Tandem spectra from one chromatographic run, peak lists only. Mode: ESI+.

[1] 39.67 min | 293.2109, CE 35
171.2210: 0.01
257.2943: 0.02
275.1197: 1.00
276.1555: 0.04

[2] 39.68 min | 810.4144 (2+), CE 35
665.9213: 0.15
666.6215: 0.11
680.0712: 0.89
681.0472: 0.18
722.6475: 0.22
723.6614: 0.06
727.5871: 0.06
736.3245: 0.97
736.9771: 1.00
737.9185: 0.13
787.8622: 0.17
788.5314: 0.13
793.1680: 0.09
801.7375: 0.22
994.3921: 0.08
1065.4598: 0.11
1066.4098: 0.09
1164.4570: 0.34
1165.4391: 0.23
1166.4631: 0.08
1221.4801: 0.11
1222.5000: 0.11

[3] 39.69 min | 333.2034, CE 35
145.1166: 0.06
149.0786: 0.09
170.9636: 0.05
172.9840: 0.06
191.0892: 0.15
206.9832: 0.26
208.1367: 0.05
214.0970: 0.06
239.0663: 0.11
241.2016: 0.16
257.2234: 0.15
263.1881: 1.00
264.2590: 0.20
265.1732: 0.07
277.1871: 0.07
278.2535: 0.06
286.2222: 0.08
287.3458: 0.08
288.9986: 0.10
297.1905: 0.22
315.2857: 0.32
316.3769: 0.20

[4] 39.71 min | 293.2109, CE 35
171.0685: 0.01
257.1961: 0.02
275.1347: 1.00
276.2072: 0.05

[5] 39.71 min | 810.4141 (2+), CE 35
308.2100: 0.03
666.0906: 0.11
680.0571: 0.51
680.9332: 0.10
681.5856: 0.04
722.6281: 0.11
728.0912: 0.04
736.5824: 1.00
737.5776: 0.17
788.1236: 0.16
789.1027: 0.04
793.3079: 0.04
801.8073: 0.16
994.4308: 0.04
995.3957: 0.02
1065.3853: 0.07
1066.4578: 0.05
1164.4438: 0.21
1165.5474: 0.13
1166.4736: 0.03
1221.5774: 0.08
1222.5465: 0.05

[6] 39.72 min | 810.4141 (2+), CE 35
308.1960: 0.03
666.1736: 0.13
679.8619: 0.27
680.5353: 0.38
722.7020: 0.13
736.6682: 1.00
737.4997: 0.17
788.1579: 0.14
788.9603: 0.04
793.2280: 0.06
793.8358: 0.03
801.8323: 0.37
802.4897: 0.23
994.3359: 0.04
995.4221: 0.03
1065.4503: 0.08
1066.4910: 0.06
1164.4937: 0.18
1165.5255: 0.15
1166.4854: 0.04
1221.4468: 0.07
1222.4923: 0.08

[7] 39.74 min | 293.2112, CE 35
171.0368: 0.01
257.2206: 0.02
275.1768: 1.00
276.2240: 0.03

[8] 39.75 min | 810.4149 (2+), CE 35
665.7994: 0.06
666.5412: 0.09
680.0599: 0.48
681.0670: 0.10
722.6436: 0.12
728.1552: 0.04
736.5882: 1.00
737.5745: 0.24
788.0129: 0.15
789.0018: 0.04
793.2357: 0.07
794.0593: 0.04
801.7341: 0.26
802.6121: 0.08
994.3199: 0.05
1065.4572: 0.08
1066.4868: 0.06
1164.4380: 0.22
1165.5117: 0.13
1166.5610: 0.03
1221.4895: 0.08
1222.5725: 0.05

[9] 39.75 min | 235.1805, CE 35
86.0546: 1.00
87.0712: 0.52
151.0640: 0.02
166.1479: 0.12

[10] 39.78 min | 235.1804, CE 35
86.0326: 1.00
87.1622: 0.06
166.0823: 0.01

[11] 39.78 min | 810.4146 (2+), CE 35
665.8321: 0.12
666.5596: 0.10
679.7862: 0.39
680.5427: 0.39
681.4634: 0.08
722.4365: 0.10
723.1693: 0.12
728.0159: 0.06
736.4393: 1.00
737.0949: 0.66
738.0286: 0.10
788.2053: 0.27
793.4673: 0.08
802.0021: 0.47
994.4871: 0.06
1065.4943: 0.13
1066.6118: 0.05
1164.4686: 0.32
1165.4956: 0.17
1166.5376: 0.07
1221.4406: 0.10
1222.6223: 0.11

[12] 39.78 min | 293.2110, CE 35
147.1061: 0.01
149.1032: 0.01
171.0729: 0.02
237.1550: 0.02
239.2086: 0.02
257.2669: 0.03
275.1766: 1.00

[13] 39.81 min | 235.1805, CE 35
86.0537: 1.00
87.0666: 0.06
166.0478: 0.02

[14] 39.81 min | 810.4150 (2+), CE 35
665.8609: 0.12
666.6439: 0.15
679.8516: 0.49
680.6738: 0.51
722.6425: 0.20
723.6599: 0.05
736.3278: 0.95
737.1674: 1.00
788.0665: 0.24
788.9855: 0.08
793.1868: 0.12
794.0807: 0.05
801.3540: 0.06
801.9946: 0.45
994.4142: 0.07
1065.4299: 0.13
1066.5154: 0.08
1164.4736: 0.30
1165.4838: 0.20
1166.5637: 0.07
1221.5530: 0.12
1222.6311: 0.08

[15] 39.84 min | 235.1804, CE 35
86.0718: 1.00
87.0680: 0.04
166.0125: 0.02

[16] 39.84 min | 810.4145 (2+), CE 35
666.1147: 0.14
680.0853: 0.47
680.9006: 0.07
681.5347: 0.04
722.6620: 0.12
723.6107: 0.03
736.6266: 1.00
737.6429: 0.19
788.0661: 0.15
789.0131: 0.04
793.1899: 0.05
793.9617: 0.03
801.7691: 0.26
802.6254: 0.07
994.3828: 0.04
1065.4985: 0.08
1066.5150: 0.05
1164.4902: 0.18
1165.5343: 0.10
1166.5374: 0.03
1221.4623: 0.08
1222.5144: 0.06

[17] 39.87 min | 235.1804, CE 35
86.0623: 1.00
87.0624: 0.06

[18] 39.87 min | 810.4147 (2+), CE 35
666.0493: 0.17
666.9297: 0.05
680.0742: 0.73
681.0259: 0.14
722.6448: 0.18
727.7094: 0.04
736.2980: 0.79
737.1113: 1.00
788.0519: 0.23
789.0777: 0.07
793.1921: 0.07
794.0955: 0.07
801.7707: 0.36
802.4248: 0.11
994.4121: 0.06
1065.3877: 0.11
1066.4209: 0.07
1164.4080: 0.27
1165.4692: 0.18
1166.5381: 0.07
1221.4646: 0.12
1222.5338: 0.06

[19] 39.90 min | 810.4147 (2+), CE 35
666.1392: 0.23
679.8650: 0.46
680.5577: 0.40
681.4713: 0.05
722.3871: 0.10
723.0779: 0.11
727.8397: 0.06
736.3768: 1.00
737.1219: 0.90
787.9809: 0.20
788.7401: 0.09
793.6572: 0.10
801.4371: 0.07
802.0407: 0.16
994.4265: 0.07
1065.4441: 0.13
1066.4502: 0.07
1164.4573: 0.31
1165.5048: 0.19
1166.5598: 0.05
1221.5302: 0.12
1222.5018: 0.10

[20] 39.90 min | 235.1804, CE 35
86.0508: 1.00
87.0487: 0.06
166.1453: 0.01

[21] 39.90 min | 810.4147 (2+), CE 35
308.1874: 0.04
666.1042: 0.11
679.8408: 0.26
680.5475: 0.27
681.4670: 0.03
722.6243: 0.12
727.9745: 0.05
736.5341: 1.00
737.5085: 0.22
787.8509: 0.07
788.5141: 0.10
793.5270: 0.06
801.8046: 0.26
802.5767: 0.07
994.3864: 0.05
1065.4094: 0.08
1066.4485: 0.04
1164.4502: 0.18
1165.4945: 0.11
1166.5021: 0.04
1221.5500: 0.08
1222.5571: 0.05

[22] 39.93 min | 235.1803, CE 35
86.0228: 1.00
87.0366: 0.06
166.1500: 0.01

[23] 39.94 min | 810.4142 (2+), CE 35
666.0322: 0.12
666.9775: 0.03
680.0800: 0.50
681.1178: 0.10
722.6409: 0.11
723.5925: 0.04
727.6987: 0.03
736.5694: 1.00
737.5080: 0.22
788.2138: 0.19
789.1704: 0.03
793.1387: 0.06
794.0460: 0.05
801.9734: 0.35
994.4271: 0.04
1065.4363: 0.08
1066.4912: 0.05
1164.4583: 0.19
1165.4932: 0.12
1166.5768: 0.04
1221.6072: 0.08
1222.5614: 0.05

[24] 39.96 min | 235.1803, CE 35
86.0333: 1.00
87.0358: 0.06
166.1588: 0.01

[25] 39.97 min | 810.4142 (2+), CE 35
308.2378: 0.03
666.0698: 0.13
679.7985: 0.25
680.6083: 0.32
722.3578: 0.08
723.1014: 0.08
736.6337: 1.00
737.6530: 0.20
788.1481: 0.17
789.1230: 0.04
793.3134: 0.06
794.2766: 0.03
801.8282: 0.25
802.6367: 0.06
994.4048: 0.04
1065.4188: 0.07
1066.4846: 0.04
1164.4703: 0.20
1165.4912: 0.13
1166.4243: 0.04
1221.5635: 0.09
1222.5334: 0.06

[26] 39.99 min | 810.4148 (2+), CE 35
308.1470: 0.02
665.9423: 0.09
666.5593: 0.06
680.0695: 0.50
680.9934: 0.09
722.3763: 0.08
723.2151: 0.10
728.1500: 0.04
736.5857: 1.00
737.6015: 0.16
788.0429: 0.15
789.0156: 0.05
793.5372: 0.06
801.7764: 0.13
994.3233: 0.03
1065.4423: 0.08
1066.4576: 0.06
1164.5007: 0.20
1165.4971: 0.10
1166.4507: 0.04
1221.5516: 0.08
1222.5226: 0.06

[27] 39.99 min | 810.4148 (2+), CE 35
665.8327: 0.12
666.5974: 0.13
679.7969: 0.46
680.5130: 0.52
681.4921: 0.06
722.5839: 0.17
736.3844: 1.00
737.0580: 0.96
737.9974: 0.10
787.9105: 0.16
788.6674: 0.13
793.1968: 0.08
801.7508: 0.35
802.5867: 0.14
994.4412: 0.07
1065.5070: 0.17
1066.4939: 0.08
1164.4366: 0.32
1165.4661: 0.22
1166.5002: 0.06
1221.5073: 0.11
1222.5410: 0.07

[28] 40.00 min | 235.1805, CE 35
86.0620: 1.00
87.0431: 0.06
166.1039: 0.01

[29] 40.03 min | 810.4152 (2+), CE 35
665.8436: 0.08
666.5704: 0.05
680.0825: 0.53
681.0908: 0.10
722.2840: 0.07
723.1403: 0.09
736.6049: 1.00
737.4311: 0.17
738.1325: 0.04
788.0975: 0.16
788.9532: 0.03
793.2510: 0.07
794.0108: 0.04
801.4171: 0.05
802.0488: 0.24
1065.4648: 0.08
1066.4052: 0.04
1164.4316: 0.18
1165.4675: 0.11
1166.4774: 0.05
1221.5162: 0.07
1222.4948: 0.05

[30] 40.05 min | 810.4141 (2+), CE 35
665.9037: 0.06
666.6013: 0.07
679.8370: 0.26
680.4825: 0.29
722.4029: 0.09
723.1741: 0.07
727.6060: 0.03
736.5931: 1.00
737.5515: 0.15
788.0445: 0.15
789.0474: 0.04
793.1810: 0.06
794.1812: 0.03
801.7697: 0.13
994.4466: 0.04
1065.3925: 0.08
1066.4205: 0.04
1164.5146: 0.18
1165.5289: 0.10
1166.5087: 0.03
1221.4961: 0.08
1222.6028: 0.06

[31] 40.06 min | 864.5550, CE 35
581.2814: 0.01
607.3220: 0.01
636.3596: 0.01
654.2659: 0.02
676.4814: 0.01
694.3124: 0.02
720.3322: 0.02
733.3561: 0.04
734.4318: 0.01
751.3194: 0.08
752.4579: 0.02
762.3436: 0.01
777.3201: 0.01
818.5268: 0.02
819.4059: 0.03
828.4615: 0.01
836.3604: 0.06
837.3965: 0.01
846.4169: 1.00
847.4036: 0.32

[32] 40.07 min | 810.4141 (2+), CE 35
666.1905: 0.18
680.1873: 0.60
681.0610: 0.11
722.7578: 0.15
728.0547: 0.04
736.6708: 1.00
737.4810: 0.26
788.2693: 0.14
789.0327: 0.05
793.6275: 0.07
801.8070: 0.27
802.4785: 0.32
994.3840: 0.04
995.4283: 0.04
1065.4937: 0.09
1066.4818: 0.06
1164.5359: 0.17
1165.4631: 0.18
1166.5576: 0.06
1221.5005: 0.06
1222.5187: 0.09
1223.5774: 0.04

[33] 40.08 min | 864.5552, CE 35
563.2419: 0.01
581.3444: 0.01
607.2997: 0.02
636.3587: 0.01
654.2938: 0.01
676.4233: 0.01
694.2564: 0.02
720.3840: 0.03
733.3333: 0.05
734.3212: 0.01
751.2863: 0.06
752.3502: 0.02
762.2397: 0.01
777.3327: 0.01
818.3964: 0.02
819.3559: 0.04
820.3199: 0.02
828.4363: 0.02
836.3232: 0.06
837.3880: 0.01
846.3464: 1.00
847.3985: 0.39

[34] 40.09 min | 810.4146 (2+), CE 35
666.1044: 0.22
680.0679: 0.79
681.0266: 0.18
722.6661: 0.22
723.6200: 0.06
727.8289: 0.06
736.3671: 1.00
737.0541: 0.89
737.9767: 0.08
788.0623: 0.24
789.0898: 0.05
792.8949: 0.05
793.8251: 0.08
801.7372: 0.18
994.4131: 0.07
1065.3850: 0.16
1066.4812: 0.05
1164.4636: 0.25
1165.4857: 0.19
1166.5355: 0.06
1221.5197: 0.10
1222.4583: 0.10

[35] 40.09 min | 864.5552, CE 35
563.2786: 0.01
607.3003: 0.01
636.3414: 0.01
654.2601: 0.01
694.3818: 0.01
720.3349: 0.02
733.3819: 0.03
734.3922: 0.02
751.3163: 0.07
752.3945: 0.03
777.3947: 0.01
819.3182: 0.03
820.3922: 0.02
829.3627: 0.01
836.3801: 0.05
837.4153: 0.02
846.4180: 1.00
847.4543: 0.42
848.4595: 0.06

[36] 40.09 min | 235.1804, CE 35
86.0269: 1.00
87.0573: 0.57
151.1372: 0.02
166.1588: 0.14

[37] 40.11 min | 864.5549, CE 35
607.2829: 0.02
654.3140: 0.01
676.2725: 0.01
720.3709: 0.02
733.3604: 0.04
734.4793: 0.01
751.3598: 0.06
752.4499: 0.02
777.3319: 0.01
818.6861: 0.02
819.3693: 0.02
820.3986: 0.01
828.4954: 0.01
836.3710: 0.06
837.4542: 0.01
846.3952: 1.00
847.4315: 0.36

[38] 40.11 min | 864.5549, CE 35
607.4254: 0.01
676.3687: 0.01
694.3126: 0.01
720.3177: 0.02
733.3544: 0.03
734.3307: 0.01
751.2565: 0.06
752.3253: 0.02
762.1860: 0.01
777.2858: 0.01
818.8729: 0.02
819.5131: 0.02
820.5453: 0.02
828.4481: 0.01
836.3011: 0.06
837.3240: 0.02
846.4537: 1.00
847.3947: 0.36
848.4637: 0.09

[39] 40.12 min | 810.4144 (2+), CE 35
666.0582: 0.12
667.1652: 0.04
679.7637: 0.30
680.5447: 0.31
722.6245: 0.12
723.5896: 0.03
727.6030: 0.04
736.5528: 1.00
737.5430: 0.19
788.0884: 0.15
788.9597: 0.04
793.4957: 0.07
801.3879: 0.03
801.9969: 0.11
994.3606: 0.05
1065.4373: 0.08
1066.4436: 0.04
1164.4403: 0.20
1165.4124: 0.12
1166.5485: 0.04
1221.5063: 0.07
1222.5404: 0.06

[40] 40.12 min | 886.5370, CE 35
601.4318: 0.02
606.5052: 0.02
745.5641: 0.05
746.6133: 0.02
755.4311: 0.02
771.5682: 0.02
772.5229: 0.02
773.3926: 0.04
801.4767: 0.04
828.4797: 0.12
829.6253: 0.03
838.4833: 0.02
839.8902: 0.03
840.6008: 0.10
841.5454: 0.06
842.4773: 0.04
856.5529: 1.00
857.6429: 0.34
858.5716: 0.80
859.6277: 0.29
868.4628: 0.71
869.5267: 0.21

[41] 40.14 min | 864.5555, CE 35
563.3198: 0.01
607.3348: 0.02
649.1943: 0.01
654.2806: 0.01
676.4417: 0.01
694.3080: 0.02
720.3447: 0.02
733.3128: 0.03
734.4622: 0.01
751.3184: 0.07
752.3505: 0.02
762.4351: 0.01
777.4124: 0.01
818.6321: 0.02
819.4035: 0.03
820.4652: 0.01
828.4227: 0.01
836.4202: 0.04
837.3055: 0.01
846.4536: 1.00
847.3963: 0.35

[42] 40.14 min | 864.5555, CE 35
607.4067: 0.02
636.2940: 0.01
654.2948: 0.01
676.3735: 0.01
694.3812: 0.02
720.4737: 0.02
733.3649: 0.03
734.4325: 0.02
751.2894: 0.07
752.3456: 0.02
762.2955: 0.01
777.3714: 0.02
818.6286: 0.01
819.4147: 0.03
820.4161: 0.02
836.2518: 0.05
837.3766: 0.02
846.3592: 1.00
847.3816: 0.39
848.5081: 0.09

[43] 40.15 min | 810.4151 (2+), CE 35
666.0302: 0.20
666.9774: 0.09
679.8425: 0.48
680.4689: 0.51
722.6005: 0.23
727.7224: 0.07
736.3727: 1.00
737.1400: 0.92
787.7774: 0.16
788.3918: 0.11
789.1419: 0.05
793.1984: 0.13
793.8583: 0.05
801.7480: 0.21
994.3356: 0.07
1065.4412: 0.13
1066.4320: 0.10
1164.4668: 0.29
1165.5686: 0.21
1166.5283: 0.05
1221.5154: 0.11
1222.6023: 0.07

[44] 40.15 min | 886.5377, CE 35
714.4017: 0.01
745.4813: 0.08
746.6124: 0.01
771.4485: 0.03
772.5064: 0.02
773.4836: 0.05
801.4493: 0.05
802.5933: 0.02
812.5917: 0.01
817.4198: 0.01
828.5176: 0.10
829.5439: 0.04
838.4461: 0.03
840.5547: 0.14
841.5417: 0.04
842.5818: 0.04
856.5437: 1.00
857.7737: 0.43
858.6080: 0.79
859.4946: 0.27
868.5278: 0.70
869.5892: 0.19

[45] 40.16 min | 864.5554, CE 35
563.1810: 0.01
581.1912: 0.01
607.2412: 0.02
676.2089: 0.01
694.3127: 0.01
720.4031: 0.02
733.3964: 0.04
734.4861: 0.01
751.3300: 0.07
752.4305: 0.02
762.2592: 0.01
777.3564: 0.02
818.4627: 0.02
819.3745: 0.04
828.4802: 0.01
829.5812: 0.01
836.3174: 0.07
837.4370: 0.01
846.3730: 1.00
847.3796: 0.36

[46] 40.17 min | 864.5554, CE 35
563.2971: 0.01
581.2831: 0.01
607.3111: 0.01
654.3704: 0.01
676.3409: 0.02
694.3151: 0.02
720.4178: 0.03
733.2840: 0.03
734.3631: 0.02
751.3473: 0.05
752.3990: 0.03
777.3048: 0.01
819.4033: 0.04
820.4852: 0.01
828.4427: 0.01
836.3281: 0.06
837.4922: 0.02
846.3784: 1.00
847.3893: 0.42
848.4356: 0.08

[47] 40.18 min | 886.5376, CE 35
452.1394: 0.03
688.5875: 0.02
745.4493: 0.05
771.4484: 0.03
772.6728: 0.04
773.5535: 0.03
801.5478: 0.04
828.5364: 0.10
829.5430: 0.05
838.5724: 0.03
839.7805: 0.04
840.5416: 0.10
841.5624: 0.07
842.5673: 0.04
856.5980: 1.00
857.7643: 0.60
858.5935: 0.79
859.5460: 0.37
860.5800: 0.06
868.5305: 0.67
869.5151: 0.30
870.5345: 0.05

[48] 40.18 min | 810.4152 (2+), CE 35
308.1954: 0.02
456.3036: 0.03
666.0513: 0.16
680.0950: 0.52
680.9705: 0.07
722.6816: 0.13
736.6061: 1.00
737.4446: 0.10
788.1546: 0.14
793.0560: 0.06
793.9634: 0.03
801.3826: 0.06
802.0313: 0.36
994.2625: 0.05
1065.4229: 0.10
1066.4351: 0.05
1136.5242: 0.02
1164.4943: 0.22
1165.4895: 0.09
1166.4359: 0.03
1221.4678: 0.08
1222.5110: 0.05

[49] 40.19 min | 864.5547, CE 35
581.3035: 0.01
607.1974: 0.02
636.3159: 0.01
649.2770: 0.01
654.2064: 0.01
676.2733: 0.02
694.4022: 0.01
720.3723: 0.02
733.3583: 0.05
734.4919: 0.01
751.3017: 0.07
752.3605: 0.02
762.3879: 0.01
777.3010: 0.02
819.3046: 0.04
828.4896: 0.01
836.3939: 0.05
837.4700: 0.01
846.3672: 1.00
847.4078: 0.38

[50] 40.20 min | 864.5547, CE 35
607.3376: 0.01
636.2931: 0.01
654.3012: 0.01
676.3114: 0.01
694.2918: 0.02
720.3365: 0.02
733.3874: 0.03
734.4326: 0.02
751.3527: 0.06
752.3350: 0.03
762.3253: 0.01
777.4059: 0.01
819.3441: 0.04
820.3945: 0.02
828.5775: 0.01
836.3670: 0.05
837.3930: 0.02
846.4240: 1.00
847.4211: 0.38
848.3824: 0.09

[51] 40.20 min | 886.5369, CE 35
745.4518: 0.07
746.5391: 0.03
772.5374: 0.03
773.3538: 0.05
801.5507: 0.03
802.5469: 0.02
812.5888: 0.03
828.4911: 0.10
829.6152: 0.05
838.5828: 0.03
839.7778: 0.03
840.5538: 0.12
841.6448: 0.09
842.6422: 0.04
856.5628: 1.00
857.5617: 0.46
858.5147: 0.89
859.5303: 0.44
860.7255: 0.05
868.4803: 0.69
869.4931: 0.35
870.6068: 0.06

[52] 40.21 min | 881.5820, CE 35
353.0841: 0.27
589.2393: 1.00
602.4185: 0.46
792.3987: 0.55
806.8592: 0.63
863.4354: 0.34

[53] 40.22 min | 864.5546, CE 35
607.2907: 0.01
649.2742: 0.01
654.3046: 0.01
676.2787: 0.02
694.2994: 0.02
720.3634: 0.02
733.3583: 0.04
734.3707: 0.01
751.3267: 0.08
752.4454: 0.02
762.2125: 0.02
777.3296: 0.02
818.5829: 0.02
819.4489: 0.03
828.4781: 0.01
836.3291: 0.05
837.4047: 0.01
846.3550: 1.00
847.3914: 0.36

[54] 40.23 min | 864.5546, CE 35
607.3115: 0.01
654.2822: 0.01
676.2365: 0.01
694.2220: 0.01
720.3515: 0.02
733.4428: 0.03
734.4597: 0.01
751.3015: 0.07
752.3972: 0.03
762.1968: 0.01
777.4118: 0.02
818.5641: 0.01
819.3672: 0.03
820.3440: 0.01
828.4601: 0.01
836.3163: 0.06
837.3626: 0.02
846.3295: 1.00
847.3932: 0.42
848.4249: 0.09

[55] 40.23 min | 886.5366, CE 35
452.3606: 0.02
745.4562: 0.10
746.4765: 0.03
772.5955: 0.03
773.5225: 0.04
801.5134: 0.05
802.4019: 0.03
828.5403: 0.12
829.6211: 0.06
838.5762: 0.03
839.7599: 0.03
840.5647: 0.13
841.4913: 0.06
842.4740: 0.06
856.5121: 0.99
857.5506: 0.49
858.5198: 1.00
859.5422: 0.39
860.5865: 0.06
868.5014: 0.77
869.5479: 0.34
870.6386: 0.06

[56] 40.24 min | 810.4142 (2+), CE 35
308.2314: 0.04
666.0705: 0.24
679.8832: 0.60
680.4870: 0.33
722.3632: 0.13
723.0757: 0.12
727.6524: 0.04
736.3864: 1.00
736.9902: 0.68
788.1066: 0.25
793.1050: 0.08
794.0792: 0.04
801.7989: 0.58
802.5910: 0.10
994.4980: 0.07
1065.3916: 0.15
1066.4994: 0.07
1164.3914: 0.32
1165.4800: 0.18
1166.5004: 0.05
1221.4668: 0.12
1222.5297: 0.08

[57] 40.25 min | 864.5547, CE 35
563.3559: 0.01
607.3163: 0.01
636.3481: 0.01
676.3156: 0.02
694.3036: 0.02
720.3369: 0.02
733.2984: 0.04
734.4099: 0.02
751.2571: 0.07
752.3227: 0.02
762.1157: 0.01
777.2626: 0.02
819.3024: 0.04
820.4741: 0.01
828.4266: 0.02
836.3152: 0.05
837.3626: 0.01
846.3946: 1.00
847.3973: 0.35

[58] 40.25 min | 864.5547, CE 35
581.3552: 0.01
607.2774: 0.01
636.3348: 0.01
654.2925: 0.01
694.3671: 0.02
720.3436: 0.02
733.3102: 0.03
734.3552: 0.02
751.2419: 0.06
752.3376: 0.03
777.3597: 0.01
819.4373: 0.03
820.3755: 0.01
828.4144: 0.01
836.3830: 0.05
837.4055: 0.02
846.3912: 1.00
847.3732: 0.42
848.3516: 0.08

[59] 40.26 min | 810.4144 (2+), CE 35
665.8221: 0.12
666.6235: 0.14
679.8113: 0.39
680.5789: 0.51
722.6205: 0.19
723.6201: 0.04
727.7542: 0.07
736.3602: 1.00
737.1155: 0.86
788.0717: 0.22
788.9980: 0.07
793.0506: 0.08
794.0253: 0.06
801.8076: 0.20
994.4278: 0.07
1065.4402: 0.13
1066.4569: 0.07
1164.4634: 0.31
1165.4993: 0.17
1166.5394: 0.06
1221.4666: 0.10
1222.5052: 0.07

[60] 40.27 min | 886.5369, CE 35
606.4930: 0.01
688.5126: 0.02
715.4884: 0.01
745.4591: 0.07
771.4489: 0.03
772.5090: 0.02
773.4882: 0.05
801.6147: 0.05
802.6148: 0.02
812.4899: 0.01
828.4505: 0.10
829.5206: 0.03
838.5477: 0.02
840.4817: 0.13
841.6028: 0.04
842.6183: 0.03
856.5611: 1.00
857.5920: 0.28
858.5518: 0.86
859.6244: 0.26
868.5428: 0.70
869.5804: 0.19

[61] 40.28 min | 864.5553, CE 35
607.3807: 0.02
676.3556: 0.02
694.3551: 0.01
720.3536: 0.02
733.4236: 0.04
734.3978: 0.01
751.3217: 0.07
752.4219: 0.02
762.4096: 0.01
777.3731: 0.01
818.5031: 0.02
819.3390: 0.03
820.4083: 0.01
828.5443: 0.01
836.3458: 0.06
837.4778: 0.01
846.4191: 1.00
847.4322: 0.34

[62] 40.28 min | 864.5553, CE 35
581.2539: 0.01
607.4124: 0.01
636.3961: 0.01
654.2731: 0.02
694.3842: 0.01
720.3704: 0.02
733.4243: 0.02
734.5043: 0.01
751.4139: 0.06
752.4456: 0.02
762.2438: 0.01
777.3224: 0.01
818.4172: 0.01
819.3427: 0.03
820.3553: 0.02
836.3250: 0.06
837.4329: 0.02
846.3854: 1.00
847.3945: 0.42
848.4487: 0.09

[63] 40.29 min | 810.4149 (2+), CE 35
308.2004: 0.06
665.8931: 0.16
666.6573: 0.08
679.7879: 0.42
680.5118: 0.55
722.5850: 0.19
723.5225: 0.06
736.4043: 1.00
737.0377: 0.90
738.0526: 0.08
788.1002: 0.20
789.1573: 0.07
793.4390: 0.14
801.8668: 0.24
994.4070: 0.07
1065.4678: 0.12
1066.4897: 0.09
1164.4465: 0.32
1165.4878: 0.19
1166.4103: 0.08
1221.5758: 0.14
1222.5574: 0.09

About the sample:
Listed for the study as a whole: Jatropha curcas, blank sample
Mass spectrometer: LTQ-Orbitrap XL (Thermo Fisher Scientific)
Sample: isolate: KDRI2022_SE15_JC0002; dev stage: stage 2; organism: Jatropha curcas; tissue: fruit
Data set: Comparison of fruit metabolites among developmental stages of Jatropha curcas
